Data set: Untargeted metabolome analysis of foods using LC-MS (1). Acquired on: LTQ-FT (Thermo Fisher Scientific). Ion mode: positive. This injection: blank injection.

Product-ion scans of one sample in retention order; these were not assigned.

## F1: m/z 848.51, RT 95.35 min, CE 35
"mz","int [%]"
"831.42","100"
"269.20","24"
"637.34","11"
"373.14","11"
"465.57","8"
"802.98","6"
"485.53","6"

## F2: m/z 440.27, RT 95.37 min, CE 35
"mz","int [%]"
"422.49","100"
"421.55","73"
"189.20","58"
"386.90","52"
"346.33","49"
"423.38","42"
"401.07","37"
"163.25","28"
"384.34","28"
"353.35","26"

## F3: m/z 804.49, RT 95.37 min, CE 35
"mz","int [%]"
"787.12","100"
"569.82","28"

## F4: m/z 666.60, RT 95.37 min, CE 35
"mz","int [%]"
"397.78","100"
"366.31","61"
"620.95","49"
"453.19","47"
"517.72","35"
"480.53","33"
"648.02","23"
"658.16","17"
"535.71","14"

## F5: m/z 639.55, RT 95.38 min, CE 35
"mz","int [%]"
"389.26","100"
"514.27","48"
"491.54","42"
"571.11","40"
"205.20","23"
"407.32","19"
"271.88","12"
"186.74","12"
"621.66","11"

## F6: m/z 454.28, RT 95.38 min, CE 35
"mz","int [%]"
"430.40","100"
"353.42","98"
"175.86","90"
"285.31","87"
"349.11","78"
"405.68","60"
"419.22","59"
"363.95","59"
"435.92","59"
"367.29","56"

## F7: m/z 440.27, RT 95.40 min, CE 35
"mz","int [%]"
"421.96","100"
"398.12","85"
"386.66","79"
"337.38","52"
"351.49","38"
"160.80","37"
"190.47","37"
"425.46","32"
"214.89","31"
"195.17","29"

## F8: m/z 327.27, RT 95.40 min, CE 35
"mz","int [%]"
"310.38","100"
"297.20","23"
"309.63","22"
"292.45","13"
"227.75","10"
"214.20","8"
"129.05","6"
"300.10","6"
"311.12","5"
"266.48","5"

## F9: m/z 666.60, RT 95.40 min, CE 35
"mz","int [%]"
"635.13","100"
"421.35","89"
"648.29","50"
"649.64","19"

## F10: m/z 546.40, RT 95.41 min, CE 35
"mz","int [%]"
"529.22","100"
"536.97","9"
"164.97","5"
"497.38","4"
"500.50","4"
"411.25","3"
"335.15","3"

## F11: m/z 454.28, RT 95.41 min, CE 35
"mz","int [%]"
"405.01","100"
"363.94","90"
"436.18","49"
"445.19","43"
"379.81","41"
"322.00","27"
"175.22","27"
"279.03","27"
"139.21","26"
"209.29","24"

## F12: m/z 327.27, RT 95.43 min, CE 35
"mz","int [%]"
"310.16","100"
"297.11","53"
"301.22","13"
"279.30","12"
"214.27","8"
"269.27","8"
"282.11","6"
"250.29","6"
"192.87","5"
"141.99","5"

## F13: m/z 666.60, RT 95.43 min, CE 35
"mz","int [%]"
"287.22","100"
"517.98","89"
"205.26","88"
"594.65","60"
"521.37","58"

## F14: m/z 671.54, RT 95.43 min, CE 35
"mz","int [%]"
"653.55","100"
"224.99","37"
"398.35","35"
"589.69","35"
"193.18","33"
"577.64","26"
"610.58","21"
"341.21","17"
"635.36","16"
"265.44","15"

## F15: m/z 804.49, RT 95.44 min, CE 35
"mz","int [%]"
"787.20","100"
"549.19","21"
"699.27","17"
"785.43","11"
"647.50","8"
"743.66","5"
"653.42","5"
"458.98","4"
"655.50","3"

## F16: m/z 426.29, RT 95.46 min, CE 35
"mz","int [%]"
"409.53","100"
"209.10","84"
"408.34","49"
"339.31","43"
"239.30","25"
"395.41","20"
"390.08","19"
"263.11","16"
"376.94","15"
"317.34","14"

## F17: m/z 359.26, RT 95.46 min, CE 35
"mz","int [%]"
"341.34","100"
"251.27","19"
"265.21","10"

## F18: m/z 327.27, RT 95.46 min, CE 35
"mz","int [%]"
"310.32","100"
"279.14","34"
"297.14","21"
"250.25","9"
"214.02","8"
"252.13","5"
"129.02","4"
"141.88","4"
"228.40","3"

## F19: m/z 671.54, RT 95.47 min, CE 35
"mz","int [%]"
"653.35","100"
"400.56","38"
"642.80","31"
"610.94","14"
"265.53","11"
"337.94","8"

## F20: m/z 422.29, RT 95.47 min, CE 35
"mz","int [%]"
"404.27","100"
"372.99","87"
"135.30","59"
"394.11","32"
"237.07","29"
"140.95","28"
"396.25","26"
"391.17","25"
"357.18","23"
"276.72","23"

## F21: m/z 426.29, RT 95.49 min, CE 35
"mz","int [%]"
"169.04","100"
"240.21","79"
"339.53","73"
"408.34","72"
"183.18","64"
"396.34","54"
"174.88","46"
"289.48","41"
"385.79","24"

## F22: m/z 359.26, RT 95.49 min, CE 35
"mz","int [%]"
"341.32","100"
"251.26","26"
"247.09","8"
"323.36","6"
"265.13","5"

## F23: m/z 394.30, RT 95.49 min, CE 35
"mz","int [%]"
"353.40","100"
"326.27","96"
"365.37","54"
"213.35","47"
"344.83","36"

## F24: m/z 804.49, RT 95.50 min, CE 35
"mz","int [%]"
"525.56","100"
"787.32","80"
"368.33","58"
"419.01","51"
"401.20","36"
"310.06","32"
"743.51","24"
"303.30","23"
"494.65","19"
"523.08","9"

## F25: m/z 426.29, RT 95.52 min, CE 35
"mz","int [%]"
"339.02","100"
"221.12","96"
"408.21","70"
"409.01","64"
"390.15","39"
"349.78","36"
"363.89","36"
"325.68","22"
"370.49","19"
"390.98","19"

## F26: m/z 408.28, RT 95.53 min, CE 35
"mz","int [%]"
"390.26","100"
"323.33","92"
"265.17","91"
"355.11","59"
"166.88","58"
"126.81","54"
"133.16","47"
"340.79","46"
"359.34","33"
"312.73","33"

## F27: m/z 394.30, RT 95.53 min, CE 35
"mz","int [%]"
"152.25","100"
"377.46","59"
"133.14","51"
"359.42","42"
"173.23","16"
"126.84","9"

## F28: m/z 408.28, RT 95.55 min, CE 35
"mz","int [%]"
"306.30","100"
"341.39","92"
"319.01","86"
"390.36","83"
"301.38","68"
"269.51","57"
"354.98","42"
"197.02","42"
"199.30","39"
"359.02","25"

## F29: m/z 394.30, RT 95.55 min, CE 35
"mz","int [%]"
"376.38","100"
"359.40","51"
"340.00","27"

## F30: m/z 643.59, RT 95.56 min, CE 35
"mz","int [%]"
"597.14","100"
"555.66","53"
"573.40","30"

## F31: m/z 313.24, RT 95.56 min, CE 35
"mz","int [%]"
"296.45","100"
"297.29","88"
"272.89","11"
"283.21","10"
"205.38","9"
"254.92","9"
"157.94","8"
"226.00","7"
"252.22","5"
"230.98","5"

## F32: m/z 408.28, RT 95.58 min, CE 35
"mz","int [%]"
"390.80","100"
"389.71","38"
"373.28","37"
"359.29","32"
"286.93","27"
"309.43","24"
"292.98","21"
"209.89","17"
"391.47","13"
"158.94","13"

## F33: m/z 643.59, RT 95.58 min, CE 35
"mz","int [%]"
"612.24","100"
"391.31","43"
"538.36","43"
"594.66","19"
"597.25","16"
"613.61","13"
"625.39","13"
"427.75","12"
"626.30","11"

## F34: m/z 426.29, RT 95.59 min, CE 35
"mz","int [%]"
"395.41","100"
"325.32","72"
"237.62","66"
"246.49","45"
"409.32","41"
"203.22","40"
"369.46","23"

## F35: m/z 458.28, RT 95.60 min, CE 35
"mz","int [%]"
"441.20","100"
"427.32","28"
"440.11","24"
"175.22","11"
"146.98","11"
"267.28","9"
"388.49","9"
"315.10","9"
"381.34","8"
"170.13","7"

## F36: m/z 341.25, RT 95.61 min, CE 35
"mz","int [%]"
"323.26","100"
"305.40","18"
"211.13","16"
"169.00","10"
"261.17","6"
"135.03","6"
"130.87","6"
"158.94","5"
"187.31","5"
"156.95","4"

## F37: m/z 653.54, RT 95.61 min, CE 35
"mz","int [%]"
"635.75","100"
"593.42","39"
"401.37","23"
"485.44","16"
"208.79","15"
"612.84","14"
"609.33","14"
"389.18","13"
"473.40","11"
"573.51","8"

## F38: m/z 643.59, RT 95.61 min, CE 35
"mz","int [%]"
"566.35","100"
"597.45","94"
"508.61","71"
"384.31","54"
"276.74","49"
"522.16","39"
"565.46","37"
"608.07","31"
"577.31","27"
"223.13","21"

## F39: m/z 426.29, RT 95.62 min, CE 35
"mz","int [%]"
"244.17","100"
"392.16","66"
"386.12","62"
"196.28","49"
"296.44","48"
"367.63","39"
"365.32","31"
"266.27","24"
"185.16","21"
"257.26","19"

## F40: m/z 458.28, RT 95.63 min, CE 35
"mz","int [%]"
"441.39","100"
"427.41","78"
"439.91","49"
"207.23","42"
"343.30","35"
"421.75","28"
"315.40","27"
"312.50","25"
"281.44","24"
"167.05","23"

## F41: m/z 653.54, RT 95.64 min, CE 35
"mz","int [%]"
"430.52","100"
"271.36","56"
"617.30","48"
"445.46","44"
"635.56","38"
"403.06","19"
"389.32","18"
"636.41","17"
"467.56","11"

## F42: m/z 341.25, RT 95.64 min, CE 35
"mz","int [%]"
"323.28","100"
"142.98","9"
"299.17","7"
"151.07","7"
"161.06","5"
"233.07","4"
"183.14","4"
"171.31","3"

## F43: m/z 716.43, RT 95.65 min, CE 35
"mz","int [%]"
"699.31","100"
"595.30","26"
"417.08","15"
"679.36","13"
"397.29","12"
"323.31","9"
"550.87","9"
"463.03","6"
"461.56","5"
"355.09","3"

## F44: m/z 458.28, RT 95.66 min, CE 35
"mz","int [%]"
"440.41","100"
"441.25","70"
"404.44","31"
"409.16","28"
"439.40","24"
"381.38","24"
"423.30","23"
"243.35","20"
"158.95","18"
"344.29","15"

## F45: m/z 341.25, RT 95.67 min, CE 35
"mz","int [%]"
"323.33","100"
"169.03","16"
"130.88","11"
"259.25","11"
"136.75","9"
"147.00","7"
"190.86","5"
"187.29","5"

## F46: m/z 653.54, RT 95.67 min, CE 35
"mz","int [%]"
"635.85","100"
"407.15","38"
"335.42","27"
"459.40","21"
"388.82","20"
"401.36","19"
"561.53","18"
"653.32","14"
"288.06","12"
"265.20","11"

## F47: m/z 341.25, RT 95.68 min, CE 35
"mz","int [%]"
"325.31","100"
"284.72","7"
"307.11","6"
"123.05","4"
"315.58","3"
"312.88","3"
"316.32","3"

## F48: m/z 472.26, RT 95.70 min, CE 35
"mz","int [%]"
"453.73","100"
"441.29","97"
"455.16","88"
"228.19","75"
"143.04","51"
"382.82","47"
"418.96","45"
"454.42","42"
"426.49","30"
"293.30","20"

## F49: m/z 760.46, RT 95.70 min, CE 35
"mz","int [%]"
"714.65","100"
"743.27","89"
"671.96","85"
"742.31","54"
"741.55","42"
"655.30","38"
"301.06","30"
"417.40","22"
"473.30","20"
"625.30","16"

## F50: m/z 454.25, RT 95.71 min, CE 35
"mz","int [%]"
"225.13","100"
"277.21","34"
"175.78","21"
"430.86","19"
"385.21","17"
"436.14","10"
"367.13","8"

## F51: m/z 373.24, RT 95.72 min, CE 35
"mz","int [%]"
"355.35","100"
"195.62","12"
"369.42","11"
"302.93","9"
"337.33","8"
"356.08","7"
"165.02","6"
"229.19","5"

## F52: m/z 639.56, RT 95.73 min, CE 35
"mz","int [%]"
"389.40","100"
"590.30","84"
"621.65","60"
"406.59","49"
"603.45","42"
"511.58","41"
"404.77","39"
"476.36","36"
"369.15","28"
"458.06","28"

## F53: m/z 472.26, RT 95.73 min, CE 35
"mz","int [%]"
"454.38","100"
"413.63","78"
"441.12","76"
"429.01","50"
"401.21","40"
"153.12","39"
"384.49","30"
"436.45","27"
"422.86","26"
"325.60","20"

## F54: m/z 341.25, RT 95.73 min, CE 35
"mz","int [%]"
"325.32","100"
"136.99","8"
"263.17","6"
"273.41","4"

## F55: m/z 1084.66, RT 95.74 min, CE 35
"mz","int [%]"
"1067.35","100"
"900.01","28"
"522.07","21"
"776.49","20"
"811.38","17"
"419.21","16"

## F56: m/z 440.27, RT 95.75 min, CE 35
"mz","int [%]"
"422.60","100"
"283.12","42"
"386.87","39"
"352.90","38"
"409.29","34"
"416.77","32"
"254.90","30"
"404.32","30"
"138.69","21"
"146.91","19"

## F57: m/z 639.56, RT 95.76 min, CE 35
"mz","int [%]"
"621.58","100"
"555.39","53"
"603.60","46"
"389.41","45"
"387.33","44"
"345.11","33"
"424.73","30"
"327.72","21"
"611.69","21"

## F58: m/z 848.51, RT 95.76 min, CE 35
"mz","int [%]"
"804.59","100"
"829.65","84"
"373.34","53"

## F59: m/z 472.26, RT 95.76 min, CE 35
"mz","int [%]"
"454.14","100"
"441.59","39"
"437.23","38"
"188.97","25"
"331.40","21"
"227.04","20"
"232.16","18"
"310.95","17"
"431.26","16"
"372.26","15"

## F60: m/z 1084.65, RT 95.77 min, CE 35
"mz","int [%]"
"593.09","100"
"1067.31","62"
"353.46","51"
"963.06","51"
"340.60","42"
"329.09","42"
"477.20","37"
"735.79","30"
"313.30","26"
"507.53","19"
